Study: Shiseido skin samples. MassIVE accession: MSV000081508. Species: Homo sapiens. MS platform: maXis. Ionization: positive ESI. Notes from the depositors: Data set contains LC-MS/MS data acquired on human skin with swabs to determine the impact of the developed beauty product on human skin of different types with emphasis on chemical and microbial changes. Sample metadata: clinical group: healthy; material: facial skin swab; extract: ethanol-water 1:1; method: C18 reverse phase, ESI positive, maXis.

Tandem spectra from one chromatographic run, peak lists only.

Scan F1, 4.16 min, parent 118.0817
{"moz": [81.949, 92.431, 118.086], "rel": [0.143, 0.033, 1.000]}

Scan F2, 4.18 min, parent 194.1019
{"moz": [156.965, 167.018, 174.975, 176.979, 177.992], "rel": [0.063, 0.052, 0.280, 1.000, 0.200]}

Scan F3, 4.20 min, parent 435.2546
{"moz": [103.074, 135.079, 191.132, 231.056, 233.090, 236.990, 238.932, 288.935, 300.956, 305.134, 317.200, 374.677, 394.178, 433.217], "rel": [1.000, 0.426, 0.682, 0.450, 0.431, 0.422, 0.407, 0.422, 0.403, 0.426, 0.412, 0.497, 0.455, 0.659]}

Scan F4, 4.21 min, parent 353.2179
{"moz": [161.118, 249.144, 251.118, 253.816, 266.855, 271.078, 286.871, 291.187, 293.929, 307.110, 316.099, 325.926, 331.217, 351.218], "rel": [0.588, 0.492, 0.452, 0.599, 0.762, 0.435, 0.480, 0.418, 0.407, 0.367, 0.553, 0.514, 0.367, 1.000]}

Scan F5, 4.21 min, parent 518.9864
{"moz": [166.085, 184.132, 221.143, 316.924, 326.846, 343.156, 377.802, 433.472, 447.730, 498.983, 507.489, 507.523, 511.022, 513.120], "rel": [0.870, 0.609, 0.677, 0.528, 0.565, 0.677, 0.609, 0.553, 0.516, 1.000, 0.801, 0.727, 0.522, 0.758]}

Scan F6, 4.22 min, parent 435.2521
{"moz": [103.076, 113.060, 117.090, 147.113, 167.071, 169.109, 177.006, 195.105, 238.162, 264.899, 270.183, 299.082, 389.858, 405.342], "rel": [1.000, 0.497, 0.492, 0.454, 0.503, 0.732, 0.454, 0.497, 0.412, 0.444, 0.529, 0.433, 0.380, 0.412]}

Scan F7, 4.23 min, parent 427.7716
{"moz": [99.045, 103.073, 104.080, 133.087, 151.071, 177.109, 215.141, 219.124, 249.176, 320.881, 334.138, 339.095, 375.246, 406.876], "rel": [0.494, 1.000, 0.406, 0.741, 0.390, 0.414, 0.366, 0.410, 0.378, 0.474, 0.371, 0.438, 0.383, 0.402]}

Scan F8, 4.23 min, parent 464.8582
{"moz": [156.082, 251.126, 284.861, 293.118, 314.860, 392.827, 401.826, 406.049, 407.114, 410.839, 446.873, 446.995, 461.404, 463.264], "rel": [0.141, 0.140, 0.132, 0.150, 0.153, 0.234, 0.145, 0.146, 0.122, 0.280, 0.242, 0.142, 0.131, 1.000]}

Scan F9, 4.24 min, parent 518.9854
{"moz": [100.118, 188.984, 283.174, 289.077, 310.899, 341.973, 377.872, 384.387, 424.475, 451.984, 453.947, 498.496, 507.488, 517.252], "rel": [0.454, 0.401, 0.431, 0.450, 0.431, 0.447, 0.385, 0.469, 0.393, 0.469, 0.393, 1.000, 0.508, 0.412]}

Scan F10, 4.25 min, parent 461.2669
{"moz": [85.067, 103.074, 104.082, 147.107, 148.097, 177.112, 180.129, 235.152, 238.141, 266.242, 268.174, 319.177, 358.800, 409.853], "rel": [0.385, 1.000, 0.357, 0.323, 0.272, 0.329, 0.270, 0.306, 0.281, 0.298, 0.343, 0.281, 0.272, 0.292]}

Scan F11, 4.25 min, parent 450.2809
{"moz": [103.075, 117.089, 131.071, 147.106, 161.112, 177.114, 234.100, 294.022, 333.165, 383.854, 391.377, 413.119, 448.274, 448.762], "rel": [1.000, 0.430, 0.331, 0.310, 0.322, 0.328, 0.325, 0.310, 0.297, 0.443, 0.359, 0.316, 0.359, 0.678]}

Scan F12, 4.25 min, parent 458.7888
{"moz": [87.043, 103.075, 161.117, 174.074, 212.077, 263.180, 268.148, 294.819, 296.839, 332.295, 332.850, 366.863, 367.225, 434.733], "rel": [0.461, 1.000, 0.874, 0.490, 0.510, 0.437, 0.456, 0.495, 0.500, 0.543, 0.476, 0.510, 0.529, 0.476]}

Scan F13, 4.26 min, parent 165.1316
{"moz": [93.066, 111.115, 112.119, 124.057, 125.082, 138.127, 139.133, 143.993], "rel": [0.325, 0.429, 0.202, 0.181, 0.225, 1.000, 0.170, 0.162]}

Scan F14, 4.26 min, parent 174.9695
{"moz": [130.031, 148.168, 174.973], "rel": [0.054, 0.039, 1.000]}

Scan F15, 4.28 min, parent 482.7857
{"moz": [103.075, 117.090, 147.102, 179.113, 180.052, 180.112, 202.114, 283.181, 311.192, 314.849, 321.118, 404.028, 421.654, 463.239], "rel": [1.000, 0.573, 0.707, 0.386, 0.427, 0.396, 0.358, 0.389, 0.386, 0.529, 0.389, 0.386, 0.382, 0.416]}

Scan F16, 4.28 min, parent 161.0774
{"moz": [84.956, 98.984, 120.053, 120.985, 125.982, 138.997, 141.064, 143.997, 146.143, 152.938, 157.006], "rel": [1.000, 0.148, 0.533, 0.396, 0.374, 0.450, 0.527, 0.363, 0.099, 0.099, 0.192]}

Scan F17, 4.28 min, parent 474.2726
{"moz": [103.076, 117.090, 131.078, 131.104, 133.086, 147.105, 161.129, 177.109, 209.137, 374.813, 388.373, 388.847, 443.864, 472.196], "rel": [1.000, 0.537, 0.221, 0.224, 0.438, 0.476, 0.290, 0.211, 0.224, 0.237, 0.219, 0.208, 0.219, 0.206]}

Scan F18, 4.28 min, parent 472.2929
{"moz": [99.084, 103.071, 117.091, 118.046, 133.082, 161.116, 165.075, 245.064, 263.079, 283.116, 341.827, 441.252, 470.278, 470.777], "rel": [0.247, 0.293, 0.279, 0.323, 0.281, 0.379, 0.398, 0.340, 0.342, 0.252, 0.303, 0.259, 1.000, 0.619]}

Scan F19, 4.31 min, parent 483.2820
{"moz": [103.075, 147.102, 167.066, 183.101, 216.932, 223.156, 259.096, 268.138, 271.147, 345.838, 370.437, 423.263, 428.724, 468.540], "rel": [1.000, 0.948, 0.500, 0.500, 0.518, 0.570, 0.616, 0.523, 0.518, 0.646, 0.692, 0.587, 0.523, 0.558]}

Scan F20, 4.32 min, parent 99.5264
{"moz": [79.015, 88.023, 91.025, 97.028], "rel": [0.540, 1.000, 0.401, 0.478]}

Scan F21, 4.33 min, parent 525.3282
{"moz": [103.073, 133.083, 147.097, 191.122, 221.134, 275.159, 356.345, 407.109, 443.520, 444.992, 479.508, 500.267, 506.820, 523.313], "rel": [0.696, 1.000, 0.393, 0.379, 0.549, 0.423, 0.358, 0.450, 0.437, 0.519, 0.430, 0.399, 0.403, 0.601]}

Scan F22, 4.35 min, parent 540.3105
{"moz": [89.058, 103.075, 117.091, 133.087, 147.100, 175.101, 200.129, 221.137, 251.074, 395.482, 437.322, 498.496, 536.848, 538.538], "rel": [0.487, 1.000, 0.639, 0.264, 0.808, 0.394, 0.196, 0.217, 0.207, 0.219, 0.202, 0.226, 0.198, 0.226]}

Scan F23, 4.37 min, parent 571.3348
{"moz": [103.078, 117.095, 131.073, 133.084, 146.087, 147.102, 161.114, 177.108, 184.012, 259.158, 262.136, 423.364, 550.272, 568.364], "rel": [1.000, 0.369, 0.396, 0.497, 0.363, 0.628, 0.455, 0.696, 0.354, 0.402, 0.342, 0.333, 0.345, 0.339]}

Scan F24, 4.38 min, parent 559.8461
{"moz": [103.076, 133.089, 134.087, 147.101, 177.109, 183.097, 235.154, 309.192, 395.251, 425.274, 491.322, 507.464, 532.239, 558.326], "rel": [1.000, 0.296, 0.221, 0.355, 0.683, 0.141, 0.166, 0.148, 0.141, 0.168, 0.184, 0.147, 0.191, 0.289]}

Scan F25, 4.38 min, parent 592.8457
{"moz": [103.073, 117.090, 129.085, 133.086, 147.097, 191.126, 199.115, 221.135, 339.180, 341.209, 391.208, 583.411, 590.896, 591.260], "rel": [1.000, 0.356, 0.240, 0.292, 0.277, 0.208, 0.181, 0.213, 0.189, 0.167, 0.181, 0.254, 0.172, 0.173]}

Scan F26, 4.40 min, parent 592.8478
{"moz": [89.058, 129.090, 133.089, 147.091, 158.095, 177.120, 178.114, 189.128, 297.677, 390.250, 437.275, 505.318, 591.293, 591.347], "rel": [0.735, 0.554, 1.000, 0.485, 0.579, 0.480, 0.711, 0.524, 0.495, 0.480, 0.554, 0.726, 0.917, 0.917]}

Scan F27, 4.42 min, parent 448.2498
{"moz": [103.074, 117.090, 133.066, 147.099, 177.107, 233.074, 297.132, 297.187, 329.881, 391.350, 417.230, 445.256, 445.750, 446.256], "rel": [1.000, 0.429, 0.275, 0.306, 0.187, 0.265, 0.235, 0.216, 0.170, 0.165, 0.176, 0.198, 0.371, 0.292]}

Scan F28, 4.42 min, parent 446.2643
{"moz": [92.058, 103.074, 104.077, 117.090, 131.106, 133.062, 133.083, 147.100, 161.120, 165.113, 191.126, 202.116, 298.152, 420.136], "rel": [0.152, 1.000, 0.208, 0.647, 0.159, 0.143, 0.127, 0.387, 0.169, 0.135, 0.143, 0.184, 0.160, 0.132]}

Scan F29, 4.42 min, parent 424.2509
{"moz": [102.090, 103.072, 117.087, 133.087, 147.101, 157.130, 191.123, 221.059, 239.155, 312.908, 347.254, 403.654, 417.753, 421.918], "rel": [0.565, 0.940, 0.744, 0.847, 1.000, 0.516, 0.483, 0.592, 0.750, 0.565, 0.603, 0.494, 0.494, 0.907]}

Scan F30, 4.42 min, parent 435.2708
{"moz": [89.058, 103.074, 117.091, 133.085, 147.100, 167.067, 167.916, 177.109, 189.115, 205.056, 232.126, 310.918, 433.257, 435.268], "rel": [0.331, 0.368, 1.000, 0.493, 0.790, 0.218, 0.198, 0.285, 0.198, 0.269, 0.208, 0.277, 0.531, 0.457]}

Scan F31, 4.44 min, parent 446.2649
{"moz": [103.073, 117.089, 124.080, 133.084, 147.101, 148.104, 161.116, 177.110, 195.127, 202.113, 221.132, 263.025, 287.692, 297.180], "rel": [1.000, 0.653, 0.219, 0.637, 0.688, 0.294, 0.378, 0.476, 0.232, 0.443, 0.270, 0.261, 0.234, 0.274]}

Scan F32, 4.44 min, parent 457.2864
{"moz": [89.059, 103.076, 117.091, 133.085, 147.100, 161.115, 177.106, 191.128, 221.138, 235.150, 275.169, 283.165, 455.278, 455.775], "rel": [0.809, 0.843, 0.673, 1.000, 0.883, 0.559, 0.272, 0.423, 0.256, 0.198, 0.178, 0.200, 0.362, 0.173]}

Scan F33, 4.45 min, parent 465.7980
{"moz": [89.058, 103.075, 117.090, 129.091, 133.086, 147.102, 174.074, 177.113, 189.041, 191.129, 221.137, 231.136, 432.836, 463.258], "rel": [0.327, 1.000, 0.670, 0.206, 0.383, 0.383, 0.177, 0.212, 0.194, 0.231, 0.172, 0.470, 0.188, 0.453]}

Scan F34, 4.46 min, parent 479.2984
{"moz": [89.058, 103.074, 117.089, 133.085, 147.098, 161.115, 177.115, 213.148, 275.165, 323.184, 362.881, 422.895, 477.289, 477.780], "rel": [0.237, 1.000, 0.286, 0.425, 0.215, 0.256, 0.238, 0.106, 0.103, 0.103, 0.093, 0.110, 0.346, 0.183]}

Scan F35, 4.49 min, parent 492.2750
{"moz": [89.062, 103.073, 117.090, 133.090, 147.100, 177.110, 218.112, 251.911, 261.146, 345.122, 366.009, 463.152, 489.782, 490.289], "rel": [0.390, 0.878, 0.502, 0.334, 1.000, 0.300, 0.315, 0.290, 0.303, 0.278, 0.283, 0.276, 0.307, 0.524]}

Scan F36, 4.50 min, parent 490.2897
{"moz": [89.058, 103.076, 117.092, 133.084, 141.088, 147.101, 165.107, 177.110, 191.124, 261.154, 290.170, 385.251, 395.215, 451.245], "rel": [0.323, 1.000, 0.267, 0.352, 0.192, 0.568, 0.305, 0.655, 0.289, 0.229, 0.203, 0.196, 0.225, 0.192]}

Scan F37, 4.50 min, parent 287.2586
{"moz": [226.216, 227.221, 270.243], "rel": [1.000, 0.095, 0.148]}

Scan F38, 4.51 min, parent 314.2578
{"moz": [161.173, 173.114, 227.192, 243.112, 248.234, 252.920, 260.234, 267.935, 276.231, 277.232, 278.106, 278.248, 296.257, 297.270], "rel": [0.393, 0.219, 0.226, 0.377, 0.864, 0.322, 0.458, 0.271, 0.190, 0.219, 0.268, 1.000, 0.897, 0.455]}

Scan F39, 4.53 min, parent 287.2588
{"moz": [130.047, 226.215, 227.223, 227.245, 270.241], "rel": [0.043, 1.000, 0.063, 0.044, 0.152]}

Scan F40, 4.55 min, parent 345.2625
{"moz": [226.216, 227.220], "rel": [1.000, 0.139]}

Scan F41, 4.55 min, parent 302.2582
{"moz": [95.085, 108.083, 111.076, 226.220, 234.215, 236.236, 237.235, 247.230, 248.236, 266.247, 267.249, 267.274, 282.889, 284.264], "rel": [0.073, 0.083, 0.080, 0.227, 0.069, 0.275, 0.096, 0.106, 0.286, 1.000, 0.117, 0.064, 0.072, 0.293]}

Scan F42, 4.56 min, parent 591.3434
{"moz": [103.073, 117.090, 133.088, 147.099, 161.118, 163.123, 175.099, 191.128, 202.125, 217.129, 283.167, 413.123, 498.746, 557.937], "rel": [1.000, 0.504, 0.158, 0.305, 0.223, 0.104, 0.134, 0.199, 0.108, 0.097, 0.123, 0.108, 0.108, 0.105]}

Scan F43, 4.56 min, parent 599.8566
{"moz": [103.075, 117.092, 133.086, 147.100, 148.104, 151.080, 161.114, 162.109, 175.095, 177.110, 221.142, 381.808, 597.327, 597.896], "rel": [1.000, 0.356, 0.219, 0.201, 0.358, 0.188, 0.206, 0.409, 0.193, 0.266, 0.312, 0.188, 0.239, 0.416]}

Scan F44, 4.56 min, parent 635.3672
{"moz": [89.059, 103.074, 117.089, 133.084, 147.101, 161.115, 177.111, 180.103, 235.148, 276.174, 333.093, 611.364, 633.352, 633.396], "rel": [0.220, 1.000, 0.324, 0.321, 0.374, 0.236, 0.218, 0.089, 0.112, 0.103, 0.093, 0.118, 0.122, 0.088]}

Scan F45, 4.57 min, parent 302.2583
{"moz": [113.058, 183.177, 200.199, 236.235, 236.262, 248.232, 264.231, 266.247, 267.247, 284.258, 285.258, 286.248], "rel": [0.059, 0.094, 0.084, 0.149, 0.048, 0.053, 0.100, 1.000, 0.095, 0.307, 0.068, 0.046]}

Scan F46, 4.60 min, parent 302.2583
{"moz": [108.080, 113.059, 137.063, 171.074, 193.944, 203.021, 211.957, 223.062, 266.245, 279.084, 285.072, 285.093, 296.124, 300.107], "rel": [0.239, 0.503, 0.329, 0.364, 0.261, 0.158, 0.152, 0.160, 1.000, 0.272, 0.264, 0.293, 0.288, 0.234]}

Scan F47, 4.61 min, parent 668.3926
{"moz": [89.058, 90.062, 103.076, 133.118, 134.088, 147.102, 177.113, 221.123, 508.076, 509.924, 623.152, 665.932, 666.413, 668.401], "rel": [0.305, 0.174, 0.335, 0.215, 0.170, 0.179, 0.322, 0.174, 0.190, 0.209, 0.165, 0.240, 0.381, 1.000]}

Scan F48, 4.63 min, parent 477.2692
{"moz": [89.058, 103.073, 117.090, 133.087, 147.100, 161.116, 167.094, 177.115, 191.124, 209.126, 231.137, 474.274, 474.795, 475.286], "rel": [0.290, 1.000, 0.469, 0.515, 0.561, 0.362, 0.232, 0.355, 0.345, 0.237, 0.426, 0.510, 0.655, 0.411]}

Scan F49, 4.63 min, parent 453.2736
{"moz": [103.074, 104.078, 105.085, 117.089, 133.087, 147.097, 177.110, 180.104, 191.126, 253.154, 260.162, 281.186, 360.187, 451.239], "rel": [1.000, 0.203, 0.138, 0.832, 0.400, 0.193, 0.381, 0.194, 0.347, 0.212, 0.197, 0.129, 0.136, 0.175]}

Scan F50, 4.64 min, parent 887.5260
{"moz": [147.095, 177.068, 198.146, 399.277, 413.404, 586.111, 638.583, 733.124, 785.291, 795.682, 880.047, 883.597, 884.620, 885.596], "rel": [0.392, 0.536, 0.380, 0.344, 0.424, 0.336, 0.412, 0.328, 0.360, 0.492, 0.452, 0.936, 1.000, 0.448]}

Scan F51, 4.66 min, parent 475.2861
{"moz": [103.075, 117.090, 131.069, 133.086, 147.101, 161.117, 162.106, 177.113, 191.130, 205.138, 249.179, 253.152, 457.662, 475.289], "rel": [1.000, 0.319, 0.143, 0.199, 0.197, 0.099, 0.077, 0.238, 0.124, 0.085, 0.103, 0.074, 0.073, 0.260]}

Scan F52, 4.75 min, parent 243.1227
{"moz": [134.944, 167.038, 170.965, 176.945, 196.101, 212.962, 212.977, 214.991, 222.005, 225.109, 232.123, 233.003, 234.126, 240.020], "rel": [0.326, 0.659, 0.538, 0.144, 0.629, 0.295, 0.303, 0.363, 0.712, 0.205, 0.788, 0.280, 1.000, 0.560]}

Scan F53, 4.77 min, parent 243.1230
{"moz": [84.073, 176.951, 193.945, 205.105, 216.113, 221.809, 222.006, 223.117, 223.983, 227.118, 234.091, 234.122, 240.018], "rel": [1.000, 0.500, 0.416, 0.733, 0.796, 0.352, 0.845, 0.627, 0.366, 0.747, 0.472, 0.718, 0.986]}

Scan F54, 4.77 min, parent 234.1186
{"moz": [161.078, 170.959, 195.938, 196.101, 196.768, 199.209, 208.937, 212.973, 213.966, 215.130, 222.010, 225.118, 230.979], "rel": [0.267, 0.168, 0.229, 0.198, 0.260, 0.198, 0.603, 0.359, 0.130, 0.588, 1.000, 0.740, 0.634]}

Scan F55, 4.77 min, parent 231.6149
{"moz": [138.037, 139.040, 196.056, 203.997, 222.016, 223.117, 227.289, 229.990], "rel": [0.627, 0.695, 0.203, 0.508, 0.500, 0.763, 1.000, 0.424]}

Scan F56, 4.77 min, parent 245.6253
{"moz": [178.969, 217.076, 223.123, 229.210, 232.123, 243.132], "rel": [0.429, 0.382, 0.476, 0.429, 1.000, 0.505]}

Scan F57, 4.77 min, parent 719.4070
{"moz": [103.075, 133.088, 145.087, 147.102, 298.184, 327.195, 397.252, 435.853, 467.201, 484.757, 584.063, 626.030, 716.918, 717.447], "rel": [1.000, 0.360, 0.575, 0.732, 0.389, 0.428, 0.428, 0.360, 0.376, 0.585, 0.386, 0.435, 0.641, 0.794]}

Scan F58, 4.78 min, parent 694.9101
{"moz": [85.063, 89.060, 103.073, 109.069, 117.088, 133.088, 291.163, 318.075, 327.203, 355.239, 388.152, 514.388, 559.505, 680.738], "rel": [0.545, 0.513, 1.000, 0.540, 0.786, 0.486, 0.941, 0.668, 0.690, 0.738, 0.684, 0.636, 0.465, 0.588]}

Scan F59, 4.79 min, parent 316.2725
{"moz": [86.058, 197.193, 250.254, 260.239, 278.246, 280.264, 281.263, 298.273, 299.276], "rel": [0.048, 0.051, 0.099, 0.048, 0.115, 1.000, 0.177, 0.298, 0.053]}

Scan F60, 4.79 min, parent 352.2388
{"moz": [101.064, 141.932, 167.144, 185.067, 207.052, 231.065, 247.087, 266.096, 270.109, 291.856, 293.118, 298.936, 331.670, 345.886], "rel": [0.607, 0.874, 0.660, 0.511, 0.615, 0.563, 0.467, 0.734, 0.519, 0.600, 0.778, 0.756, 1.000, 0.763]}

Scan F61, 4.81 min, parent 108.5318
{"moz": [87.001, 97.032, 98.034], "rel": [1.000, 0.934, 0.170]}

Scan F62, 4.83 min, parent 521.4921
{"moz": [89.059, 103.079, 133.089, 177.113, 219.794, 277.090, 327.201, 473.344, 498.493, 498.992, 500.026, 507.501, 510.615, 519.328], "rel": [0.228, 0.388, 0.211, 0.314, 0.197, 0.199, 0.193, 0.196, 0.457, 0.283, 0.183, 1.000, 0.253, 0.789]}

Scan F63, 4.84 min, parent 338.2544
{"moz": [117.995, 146.994, 191.029, 195.030, 200.936, 225.042, 225.905, 239.896, 282.708, 289.912, 294.982, 321.674, 329.932, 336.311], "rel": [0.600, 0.755, 0.872, 0.718, 0.891, 0.482, 1.000, 0.473, 0.364, 0.773, 0.591, 0.709, 0.527, 0.373]}

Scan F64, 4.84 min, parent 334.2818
{"moz": [120.066, 137.057, 203.109, 219.210, 227.203, 259.897, 262.246, 277.130, 280.277, 290.064, 298.271, 315.184, 316.284, 332.272], "rel": [0.165, 0.182, 0.152, 0.152, 0.190, 0.146, 0.135, 0.148, 0.209, 0.165, 0.184, 0.140, 1.000, 0.289]}

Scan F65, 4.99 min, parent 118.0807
{"moz": [100.025, 118.084], "rel": [0.186, 1.000]}

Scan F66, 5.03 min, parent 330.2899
{"moz": [109.099, 117.055, 228.227, 250.112, 264.270, 269.917, 276.267, 276.907, 284.939, 289.874, 294.279, 295.281, 312.295, 314.267], "rel": [0.177, 0.094, 0.111, 0.104, 0.190, 0.100, 0.145, 0.214, 0.089, 0.091, 1.000, 0.207, 0.134, 0.094]}

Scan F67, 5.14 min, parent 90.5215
{"moz": [79.016, 85.065, 88.021], "rel": [0.336, 0.177, 1.000]}

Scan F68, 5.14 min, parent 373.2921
{"moz": [254.247, 255.251], "rel": [1.000, 0.107]}

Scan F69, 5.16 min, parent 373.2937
{"moz": [95.046, 170.986, 190.980, 254.246, 255.252, 285.034, 297.940, 299.909, 301.821, 320.337, 326.870, 343.190, 353.896, 368.987], "rel": [0.042, 0.062, 0.052, 1.000, 0.120, 0.054, 0.060, 0.065, 0.069, 0.042, 0.042, 0.046, 0.048, 0.048]}

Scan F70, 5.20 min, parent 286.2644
{"moz": [214.901, 238.251, 250.251, 268.263, 269.265], "rel": [0.041, 0.093, 0.069, 1.000, 0.189]}

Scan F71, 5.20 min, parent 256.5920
{"moz": [95.084, 107.083, 135.079, 164.933, 165.003, 169.049, 203.183, 221.033, 227.081, 229.077, 236.092, 245.093, 252.061, 254.099], "rel": [0.227, 0.421, 0.304, 0.252, 0.309, 0.405, 0.261, 0.357, 0.432, 0.279, 0.623, 0.524, 0.231, 1.000]}

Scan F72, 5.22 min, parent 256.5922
{"moz": [135.080, 177.010, 186.089, 191.016, 193.067, 201.036, 204.916, 212.111, 227.084, 236.088, 236.170, 239.146, 245.091, 254.106], "rel": [0.287, 0.175, 0.208, 0.194, 0.163, 0.156, 0.321, 0.234, 0.230, 1.000, 0.194, 0.160, 0.399, 0.598]}

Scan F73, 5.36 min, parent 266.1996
{"moz": [102.120, 133.082], "rel": [0.188, 1.000]}

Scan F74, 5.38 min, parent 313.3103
{"moz": [105.031, 142.934, 149.058, 149.093, 268.261, 268.303, 269.264, 270.284, 311.126], "rel": [0.179, 0.041, 1.000, 0.055, 0.942, 0.042, 0.161, 0.050, 0.134]}

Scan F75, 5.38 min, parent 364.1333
{"moz": [99.003, 136.921, 163.113, 165.065, 172.940, 175.933, 190.952, 190.990, 192.875, 272.835, 323.113, 341.127, 359.145, 361.699], "rel": [0.185, 0.180, 0.209, 0.200, 0.184, 0.193, 0.433, 0.187, 0.284, 0.196, 0.193, 1.000, 0.736, 0.211]}

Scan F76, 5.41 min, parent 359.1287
{"moz": [136.922, 154.931, 172.941, 190.949, 275.102, 278.128, 305.114, 306.106, 308.853, 339.120, 341.128, 342.131, 343.125, 347.134], "rel": [0.218, 0.277, 0.110, 0.170, 0.067, 0.072, 0.116, 0.095, 0.089, 0.065, 1.000, 0.112, 0.167, 0.068]}

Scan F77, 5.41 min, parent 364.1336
{"moz": [133.101, 172.941, 174.945, 190.959, 191.964, 252.937, 276.191, 341.128, 342.131, 344.136, 344.169, 345.246, 359.147, 360.115], "rel": [0.205, 0.203, 0.159, 0.194, 0.151, 0.205, 0.198, 1.000, 0.155, 0.161, 0.165, 0.176, 0.333, 0.159]}

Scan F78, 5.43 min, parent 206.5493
{"moz": [105.033, 152.952, 160.987, 188.971, 195.196, 197.015, 198.017], "rel": [1.000, 0.108, 0.043, 0.089, 0.125, 0.181, 0.069]}

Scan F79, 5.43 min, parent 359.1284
{"moz": [136.920, 150.060, 172.943, 190.953, 263.120, 264.146, 281.093, 323.121, 325.122, 341.130, 342.136, 343.124, 347.991, 357.242], "rel": [0.164, 0.062, 0.120, 0.200, 0.069, 0.060, 0.059, 0.195, 0.066, 1.000, 0.085, 0.106, 0.070, 0.067]}

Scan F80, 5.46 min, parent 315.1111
{"moz": [105.033, 134.938, 149.058, 149.116, 150.071, 183.116, 263.085, 268.262, 269.264, 276.897, 295.850, 297.008, 307.174, 313.322], "rel": [0.301, 0.136, 0.462, 0.199, 0.132, 0.075, 0.126, 0.920, 0.271, 0.201, 0.074, 0.087, 0.091, 1.000]}

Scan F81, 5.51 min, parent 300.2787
{"moz": [85.101, 104.069, 153.088, 200.045, 252.265, 257.084, 264.267, 282.279, 283.281], "rel": [0.069, 0.080, 0.042, 0.046, 0.051, 0.041, 0.047, 1.000, 0.229]}

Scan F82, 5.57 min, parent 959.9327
{"moz": [151.098, 169.089, 208.782, 219.118, 227.130, 234.073, 282.277, 327.202, 353.227, 371.238, 398.999, 622.742, 720.654, 919.569], "rel": [0.963, 0.776, 1.000, 0.627, 0.970, 0.784, 0.567, 0.597, 0.590, 0.620, 0.836, 0.627, 0.769, 0.590]}

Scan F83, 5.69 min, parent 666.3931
{"moz": [87.078, 97.097, 103.075, 133.085, 147.095, 177.111, 177.142, 213.142, 219.157, 480.286, 609.385, 663.390, 663.928, 664.441], "rel": [0.242, 0.234, 1.000, 0.434, 0.362, 0.628, 0.266, 0.322, 0.354, 0.246, 0.266, 0.246, 0.908, 0.784]}

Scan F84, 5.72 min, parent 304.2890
{"moz": [91.054, 99.002, 147.123, 212.238, 212.919, 213.238, 214.138, 251.095, 251.139, 257.029, 258.996, 281.917, 288.893], "rel": [0.563, 0.090, 0.109, 1.000, 0.096, 0.045, 0.077, 0.079, 0.107, 0.104, 0.086, 0.094, 0.070]}

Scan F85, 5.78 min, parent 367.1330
{"moz": [241.143, 243.161, 259.166, 261.173, 268.973, 269.918, 270.181, 272.150, 286.112, 287.189, 289.223, 305.200, 323.205, 364.688], "rel": [0.174, 0.312, 0.584, 0.543, 0.175, 0.174, 0.154, 0.147, 0.152, 0.863, 0.250, 1.000, 0.206, 0.150]}

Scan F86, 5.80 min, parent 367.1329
{"moz": [223.138, 241.148, 243.161, 259.153, 261.169, 267.151, 269.176, 287.193, 305.202, 306.210, 349.139, 357.215, 359.880, 365.231], "rel": [0.209, 0.257, 0.286, 0.127, 0.406, 0.135, 0.161, 1.000, 0.459, 0.227, 0.155, 0.142, 0.159, 0.138]}

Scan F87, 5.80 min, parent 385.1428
{"moz": [133.078, 188.103, 225.148, 243.160, 261.172, 269.176, 287.191, 296.296, 303.186, 305.202, 349.129, 367.103, 367.145, 369.136], "rel": [0.052, 0.059, 0.117, 0.262, 0.297, 0.165, 0.602, 0.059, 0.075, 0.193, 0.128, 0.052, 1.000, 0.060]}

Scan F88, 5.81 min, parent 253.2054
{"moz": [77.940, 95.086, 107.086, 152.943, 172.087, 191.183, 217.191, 228.773, 235.197, 235.217], "rel": [0.156, 0.565, 1.000, 0.757, 0.843, 0.461, 0.704, 0.156, 0.678, 0.452]}

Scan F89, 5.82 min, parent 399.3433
{"moz": [296.294, 297.298], "rel": [1.000, 0.254]}

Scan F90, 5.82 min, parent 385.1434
{"moz": [225.151, 233.141, 243.166, 244.168, 261.177, 269.178, 279.182, 287.193, 288.187, 305.202, 334.884, 349.134, 367.149, 376.226], "rel": [0.121, 0.075, 0.093, 0.077, 0.072, 0.101, 0.093, 0.488, 0.091, 0.237, 0.104, 0.195, 1.000, 0.091]}

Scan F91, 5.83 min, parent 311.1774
{"moz": [85.096, 169.191, 172.115, 183.816, 185.022, 205.094, 207.895, 238.825, 246.138, 268.253, 285.909, 293.198, 294.902, 304.889], "rel": [0.914, 1.000, 0.886, 0.171, 0.838, 0.695, 0.762, 0.181, 0.771, 0.619, 0.886, 0.800, 0.952, 0.343]}
